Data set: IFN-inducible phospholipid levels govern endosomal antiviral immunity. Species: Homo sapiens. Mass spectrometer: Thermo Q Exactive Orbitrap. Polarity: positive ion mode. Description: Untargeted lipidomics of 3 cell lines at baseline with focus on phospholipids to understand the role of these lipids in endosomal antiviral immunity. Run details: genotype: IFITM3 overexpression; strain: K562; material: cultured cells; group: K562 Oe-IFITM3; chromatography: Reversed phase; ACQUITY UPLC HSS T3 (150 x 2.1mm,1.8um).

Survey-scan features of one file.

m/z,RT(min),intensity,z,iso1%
269.2472,13.46,4.3e4,-,-
180.0453,13.46,4.2e4,-,-
360.3623,13.46,4.2e4,-,-
176.1435,13.46,3.7e4,-,-
252.0650,13.46,3.5e4,-,-
291.1900,13.46,3.5e4,-,-
216.0446,13.46,3.5e4,-,-
279.0870,13.46,3.4e4,-,-
369.4287,13.46,3.3e4,-,-
347.9591,13.46,3.3e4,-,-
221.2316,13.46,3.0e4,-,-
178.0034,13.46,2.9e4,-,-
264.2668,13.46,2.9e4,-,-
156.1133,13.46,2.9e4,-,-
293.1150,13.46,2.8e4,-,-
284.9934,13.46,2.7e4,-,-
163.0119,13.46,2.6e4,-,-
265.9558,13.46,2.6e4,-,-
227.9967,13.46,2.5e4,-,-
235.2186,13.46,2.2e4,-,-
252.0580,13.46,2.1e4,-,-
162.1489,13.46,9.5e4,-,-
441.2608,13.46,8.9e4,-,-
198.0803,13.46,8.7e4,-,-
288.9449,13.46,8.6e4,-,-
159.0329,13.46,8.3e4,-,-
197.0222,13.46,7.5e4,-,-
216.0531,13.46,7.3e4,-,-
183.0100,13.46,7.3e4,-,-
180.9785,13.46,6.8e4,-,-
155.9954,13.46,6.6e4,-,-
290.9435,13.46,6.3e4,-,-
260.0065,13.46,5.2e4,-,-
245.9716,13.46,5.2e4,-,-
277.1688,13.46,5.1e4,-,-
181.0649,13.46,5.1e4,-,-
181.9789,13.46,4.6e4,-,-
247.0039,13.46,4.4e4,-,-
279.1847,13.46,4.4e4,-,-
148.1121,13.46,4.0e4,-,-
